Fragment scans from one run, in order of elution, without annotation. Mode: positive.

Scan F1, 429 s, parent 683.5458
(353.2651, 999) | (353.2162, 260) | (355.9120, 226) | (599.9601, 213) | (682.0084, 213) | (354.2639, 175) | (605.0134, 158) | (402.9804, 145) | (431.9830, 115) | (451.1520, 107) | (598.9509, 60)

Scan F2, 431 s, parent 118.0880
(118.0877, 999) | (117.9578, 139)

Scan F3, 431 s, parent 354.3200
(331.3093, 999) | (354.3224, 941) | (313.2888, 345) | (256.1252, 339) | (352.3133, 240) | (165.9187, 228) | (222.8641, 205) | (312.3050, 187) | (121.0690, 134) | (150.0954, 123) | (338.3253, 111)

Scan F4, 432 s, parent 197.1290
(197.1312, 999) | (179.1482, 69) | (169.0297, 34)

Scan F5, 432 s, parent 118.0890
(118.0880, 999) | (118.1492, 32)

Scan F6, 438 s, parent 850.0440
(807.9999, 999) | (850.0373, 458) | (675.9794, 321) | (543.9668, 261) | (319.9229, 211) | (431.9579, 187) | (693.9677, 170) | (227.9230, 165) | (297.9263, 165) | (678.0096, 139) | (236.9673, 137) | (359.9440, 132) | (308.9514, 129) | (808.9960, 129) | (283.2726, 122) | (359.8632, 122) | (523.9576, 122) | (583.9488, 120) | (345.2374, 117) | (254.9621, 113) | (568.2381, 110) | (507.0292, 103)

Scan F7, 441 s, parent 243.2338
(187.1596, 999) | (85.0907, 858) | (182.0870, 640) | (131.1090, 589) | (120.0783, 564) | (137.1374, 525) | (188.8365, 141)

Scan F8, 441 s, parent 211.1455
(211.1477, 999) | (183.1522, 250) | (165.0804, 93) | (183.1280, 79) | (184.1578, 61)

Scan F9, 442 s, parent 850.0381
(808.0052, 999) | (675.9777, 351) | (850.0382, 311) | (676.9697, 195) | (339.9518, 174) | (809.0231, 169) | (334.9943, 153) | (274.8613, 126) | (695.9927, 126) | (523.9517, 123) | (533.9033, 112) | (543.9589, 107) | (640.0834, 107) | (807.8350, 107) | (694.0009, 104) | (348.9212, 96) | (549.7011, 94) | (322.9355, 91) | (808.9518, 91) | (341.9065, 88) | (239.1066, 86) | (411.9589, 86)

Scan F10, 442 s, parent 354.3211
(331.3112, 999) | (103.0609, 264) | (107.0872, 184) | (211.0387, 172) | (313.2601, 165) | (313.2811, 147) | (305.1588, 141) | (129.0686, 132) | (202.9219, 129) | (349.3068, 123) | (288.9885, 107) | (340.0598, 101) | (331.2520, 98) | (147.0883, 86) | (332.1077, 86) | (335.1248, 74) | (331.9615, 64) | (331.8957, 37)

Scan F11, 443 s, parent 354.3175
(331.3028, 999) | (313.2887, 346) | (329.2865, 276) | (207.2254, 255) | (232.1483, 241) | (95.0880, 230) | (237.2262, 217) | (199.9886, 213) | (332.3116, 210) | (111.1144, 203) | (247.2443, 192) | (335.2431, 189) | (122.1041, 185) | (257.0365, 161) | (205.1933, 140) | (293.1208, 133) | (352.2662, 122) | (336.3213, 105) | (135.0858, 87) | (350.3184, 77) | (229.1976, 73) | (153.1605, 45)

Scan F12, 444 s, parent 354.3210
(331.3054, 999) | (354.3202, 417) | (95.0837, 408) | (228.2056, 379) | (332.3124, 373) | (313.2868, 345) | (319.2944, 297) | (171.1442, 231) | (212.2072, 231) | (349.3227, 199) | (83.0873, 190) | (291.3008, 183) | (207.1679, 168) | (245.2075, 158) | (230.1300, 152) | (202.8663, 149) | (263.2513, 149) | (207.0310, 139) | (265.2241, 139) | (97.1052, 130) | (266.2360, 130) | (116.0667, 126)

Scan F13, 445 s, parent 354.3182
(331.3022, 999) | (313.3074, 450) | (117.0730, 328) | (335.2704, 282) | (313.2816, 279) | (125.1120, 274) | (302.3039, 266) | (336.3300, 250) | (319.3134, 246) | (170.1564, 242) | (228.1849, 242) | (131.0917, 229) | (121.1153, 225) | (332.3125, 221) | (196.1589, 209) | (97.1010, 205) | (111.1236, 201) | (83.0895, 180) | (127.0872, 176) | (352.3384, 176) | (230.1492, 168) | (273.2112, 168)

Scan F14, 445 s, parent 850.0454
(807.9910, 999) | (675.9999, 177) | (850.0332, 170) | (245.9432, 154) | (187.0952, 149) | (808.9660, 147) | (227.9282, 140) | (807.8722, 140) | (250.9196, 135) | (176.9957, 133) | (848.0099, 133) | (216.9508, 131) | (299.9308, 126) | (679.4191, 124) | (288.0125, 121) | (319.9391, 121) | (679.0804, 117) | (679.4569, 110) | (329.9759, 103) | (348.0032, 100) | (359.9471, 98) | (522.6519, 98)

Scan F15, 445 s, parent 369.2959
(369.2999, 999) | (327.0014, 204) | (159.1239, 157)

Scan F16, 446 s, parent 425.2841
(425.2862, 999) | (263.2354, 115) | (387.9941, 98) | (202.1104, 81) | (164.9206, 74) | (367.2810, 61) | (370.3024, 57) | (387.2482, 57) | (399.9396, 47)

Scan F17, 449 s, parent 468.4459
(368.3781, 999) | (311.2900, 963) | (369.3367, 872) | (221.1447, 854) | (413.3468, 835) | (368.3300, 691) | (430.1516, 691) | (421.9785, 618) | (293.1003, 581) | (224.8577, 491)

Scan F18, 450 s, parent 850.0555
(808.0011, 999) | (675.9875, 316) | (809.0153, 303) | (87.0470, 237) | (248.9190, 206) | (808.9637, 190) | (635.9647, 187) | (319.9291, 174) | (317.9657, 166) | (434.9473, 155) | (219.1155, 142) | (364.7086, 137) | (503.9099, 137) | (583.9550, 137) | (309.9716, 127) | (807.8756, 127) | (307.9171, 124) | (357.9480, 124) | (299.9273, 121) | (485.7740, 119) | (675.8776, 113) | (695.9948, 111)

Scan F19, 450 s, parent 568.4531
(568.4561, 999) | (368.3485, 693) | (304.8120, 146) | (453.3019, 112) | (311.2928, 108) | (312.2739, 108) | (238.0011, 105) | (368.2822, 99) | (369.3556, 99) | (395.3657, 99) | (400.1157, 95) | (244.9958, 93) | (329.3255, 86) | (283.2608, 82) | (566.4241, 82) | (101.0213, 80) | (240.9795, 77) | (371.2500, 73) | (496.8337, 73) | (251.1707, 71) | (308.2864, 69) | (299.1374, 65)

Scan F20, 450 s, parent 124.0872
(116.9645, 999)

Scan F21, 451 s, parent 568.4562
(568.4587, 999) | (368.3506, 822) | (368.3207, 440) | (311.2948, 368) | (369.3798, 330) | (230.1193, 296) | (310.3130, 282) | (166.1645, 253) | (394.3679, 253) | (215.0390, 244) | (208.9678, 225) | (132.9874, 220) | (175.1269, 220) | (369.3409, 215) | (314.3402, 201) | (337.0757, 201) | (480.8962, 196) | (455.3349, 177) | (472.3293, 167) | (471.4250, 163) | (281.2951, 139) | (341.7975, 120)

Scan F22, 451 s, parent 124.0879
(124.0880, 999) | (124.0554, 150) | (124.0401, 139) | (123.0921, 120)

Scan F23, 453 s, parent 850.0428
(808.0096, 999) | (675.9891, 206) | (809.0099, 185) | (278.9809, 153) | (277.9391, 150) | (299.9340, 150) | (317.9380, 142) | (321.9351, 140) | (233.9534, 129) | (451.8924, 125) | (359.9451, 122) | (474.6565, 114) | (563.9742, 114) | (790.2829, 114) | (244.9168, 110) | (179.9818, 105) | (831.1115, 103) | (479.9440, 99) | (408.9967, 95) | (807.8921, 92) | (451.2510, 88) | (635.9758, 88)

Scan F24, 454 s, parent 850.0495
(808.0022, 999) | (850.0380, 392) | (808.9675, 385) | (583.9761, 279) | (411.9532, 188) | (809.0117, 188) | (379.0211, 186) | (449.1591, 183) | (227.9333, 168) | (676.0075, 157) | (676.9327, 137) | (265.0202, 126) | (175.9898, 124) | (228.9120, 124) | (456.8653, 124) | (676.9653, 124) | (675.9224, 119) | (289.0276, 111) | (505.9378, 111) | (543.9322, 108) | (808.9224, 108) | (267.9397, 101)

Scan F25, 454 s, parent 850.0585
(808.0005, 999) | (850.0596, 558) | (807.9135, 413) | (451.9577, 307) | (319.8762, 268) | (319.9625, 251) | (810.0259, 236) | (675.9629, 226) | (317.8735, 222) | (509.3007, 215) | (368.9708, 208) | (248.9227, 180) | (319.9230, 176) | (789.9720, 169) | (299.9295, 162) | (675.9957, 162) | (811.9559, 159) | (315.9279, 152) | (276.9135, 148) | (243.9328, 145) | (429.9391, 145) | (807.7945, 145)

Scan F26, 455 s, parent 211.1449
(98.0600, 999) | (148.9248, 813) | (183.1393, 813) | (195.0557, 694)

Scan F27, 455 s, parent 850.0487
(808.0087, 999) | (850.0422, 338) | (677.9767, 288) | (175.9913, 256) | (319.9331, 250) | (543.9722, 248) | (289.9137, 207) | (543.9221, 189) | (330.9865, 169) | (407.3303, 154) | (809.0210, 151) | (299.9350, 146) | (621.1698, 146) | (274.9829, 140) | (359.9588, 140) | (675.9627, 140) | (584.0159, 137) | (627.9958, 137) | (590.7935, 134) | (185.8885, 125) | (696.0098, 125) | (847.6000, 125)

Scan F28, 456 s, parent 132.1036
(132.1016, 999) | (86.0992, 455)

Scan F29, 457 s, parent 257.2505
(257.2483, 999) | (237.2157, 70) | (103.0739, 54) | (215.2088, 44) | (139.0777, 42) | (173.1490, 39) | (149.0837, 38) | (126.0303, 33) | (169.1309, 33) | (251.9117, 31) | (239.2466, 28) | (160.1452, 27) | (220.2231, 17)

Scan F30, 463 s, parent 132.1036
(132.1011, 999) | (86.0955, 373)

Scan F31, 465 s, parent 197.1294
(197.1308, 999) | (169.1337, 193) | (180.1018, 129) | (80.9497, 122) | (195.1045, 99) | (180.0621, 85)

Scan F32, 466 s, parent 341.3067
(341.3104, 999) | (339.3365, 221) | (163.1460, 201) | (284.3013, 198) | (99.0803, 168) | (331.2036, 161) | (304.3105, 131) | (94.9689, 60) | (94.9391, 44)

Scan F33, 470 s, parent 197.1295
(197.1290, 999) | (169.1252, 131)

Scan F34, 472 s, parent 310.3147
(275.2679, 999) | (95.0866, 840) | (177.1624, 575) | (97.0638, 442) | (268.2393, 442) | (253.2566, 283) | (270.2720, 221) | (207.0375, 203) | (293.2670, 194)

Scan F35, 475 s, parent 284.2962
(127.0973, 999) | (282.2603, 581)

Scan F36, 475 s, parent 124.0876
(124.0882, 999) | (83.0637, 121)

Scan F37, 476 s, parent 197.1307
(197.1279, 999) | (137.1359, 117) | (169.1413, 90) | (98.0622, 84) | (180.0699, 63) | (141.1416, 43)

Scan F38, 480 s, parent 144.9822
(144.9856, 999) | (121.9635, 436) | (123.2820, 114) | (122.6270, 85) | (109.8334, 47)

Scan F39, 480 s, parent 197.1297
(197.1321, 999) | (113.0762, 110) | (98.0625, 77) | (152.1052, 49)

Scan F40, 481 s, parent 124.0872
(124.0871, 999) | (123.0896, 159) | (124.0332, 55) | (123.9596, 27)

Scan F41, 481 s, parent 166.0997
(120.0819, 999) | (105.0300, 500) | (124.0902, 398)

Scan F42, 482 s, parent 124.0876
(124.0884, 999) | (124.0368, 115) | (124.1496, 28)

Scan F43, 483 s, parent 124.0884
(124.0881, 999) | (107.0525, 25)

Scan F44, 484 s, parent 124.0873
(124.0879, 999) | (106.0670, 23)

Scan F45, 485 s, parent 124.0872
(124.0875, 999) | (123.9647, 101) | (124.0431, 79) | (123.0944, 44)

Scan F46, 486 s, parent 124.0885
(124.0872, 999) | (106.0644, 54)

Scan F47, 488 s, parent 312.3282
(312.3300, 999) | (270.2756, 294) | (310.3111, 287) | (109.1012, 124) | (277.2215, 122) | (99.0655, 110) | (97.1019, 93) | (293.2047, 93)

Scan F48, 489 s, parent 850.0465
(808.0125, 999) | (850.0571, 361) | (675.9650, 239) | (809.0161, 217) | (808.9686, 198) | (328.9695, 158) | (792.2473, 156) | (227.1018, 146) | (451.9558, 139) | (228.9123, 128) | (428.7621, 125) | (247.9216, 120) | (676.9231, 120) | (543.9092, 118) | (460.9935, 116) | (523.9550, 116) | (635.9155, 116) | (809.9910, 99) | (246.9169, 97) | (329.9825, 92) | (226.9085, 87) | (391.9435, 87)

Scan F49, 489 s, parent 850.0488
(807.9913, 999) | (850.0367, 564) | (245.9317, 219) | (563.9609, 185) | (337.9430, 169) | (807.8983, 166) | (438.0388, 148) | (809.0047, 146) | (386.9212, 138) | (635.9691, 125) | (664.7551, 120) | (391.9330, 114) | (190.8838, 112) | (471.9665, 112) | (353.2176, 104) | (229.1079, 101) | (494.9470, 99) | (683.0162, 99) | (298.9078, 96) | (328.9640, 96) | (675.8939, 96) | (348.9834, 94)

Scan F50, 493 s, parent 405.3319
(405.3327, 999) | (223.0926, 128) | (270.9176, 103) | (403.3184, 103) | (361.3424, 98) | (95.0519, 96) | (181.0804, 93) | (403.2943, 79)

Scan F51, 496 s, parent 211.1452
(211.1473, 999) | (165.1335, 119) | (166.1238, 113) | (115.0996, 105) | (183.1498, 92) | (194.1089, 77) | (195.1782, 68)

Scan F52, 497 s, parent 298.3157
(298.3130, 999) | (256.1530, 63) | (275.2511, 51) | (259.2545, 48) | (257.2424, 33) | (221.2148, 21)

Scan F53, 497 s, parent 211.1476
(173.0315, 999)

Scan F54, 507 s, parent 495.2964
(493.3595, 999) | (171.1098, 943) | (381.2968, 916) | (437.2126, 888) | (461.4025, 888) | (459.4058, 694) | (461.9599, 666)

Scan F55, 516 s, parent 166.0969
(166.1006, 999) | (121.0890, 196) | (80.9435, 188)

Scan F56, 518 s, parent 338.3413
(321.3656, 999) | (126.0658, 910) | (127.1433, 896) | (270.3158, 881) | (247.2367, 720) | (241.2390, 617) | (231.0990, 514) | (322.3277, 485) | (237.1253, 455) | (321.2773, 352) | (184.8471, 279)

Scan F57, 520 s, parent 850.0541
(808.0020, 999) | (850.0522, 595) | (319.9412, 196) | (368.9691, 190) | (675.9766, 160) | (676.9893, 151) | (430.3661, 142) | (809.0171, 142) | (295.9565, 137) | (655.9775, 137) | (225.9358, 128) | (441.9655, 123) | (408.9894, 116) | (245.9511, 114) | (431.9319, 114) | (807.7344, 110) | (407.1252, 109) | (763.0316, 96) | (808.9794, 96) | (227.9290, 89) | (317.9309, 89) | (469.9658, 89)

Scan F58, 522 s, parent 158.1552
(117.9631, 999)

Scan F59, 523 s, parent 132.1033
(132.1020, 999) | (86.0984, 302) | (121.9635, 94) | (121.9525, 92)

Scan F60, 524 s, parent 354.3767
(354.3762, 999) | (284.2889, 152) | (196.0926, 50) | (331.3083, 49) | (143.0219, 43) | (242.0760, 37) | (164.9181, 34) | (264.1178, 26) | (276.8342, 24) | (97.0781, 19) | (165.9289, 18)

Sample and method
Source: Staphylococcus caprae
MS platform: maXis
Study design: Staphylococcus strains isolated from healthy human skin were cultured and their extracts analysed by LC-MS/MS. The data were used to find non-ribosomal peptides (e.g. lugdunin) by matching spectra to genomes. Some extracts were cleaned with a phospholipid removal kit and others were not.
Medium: Tryptic Soy Broth
Extract: methanol
Material: bacterial culture supernatant extract
Setting: healthy human skin isolate
Title: Staphylococcus healthy skin isolates
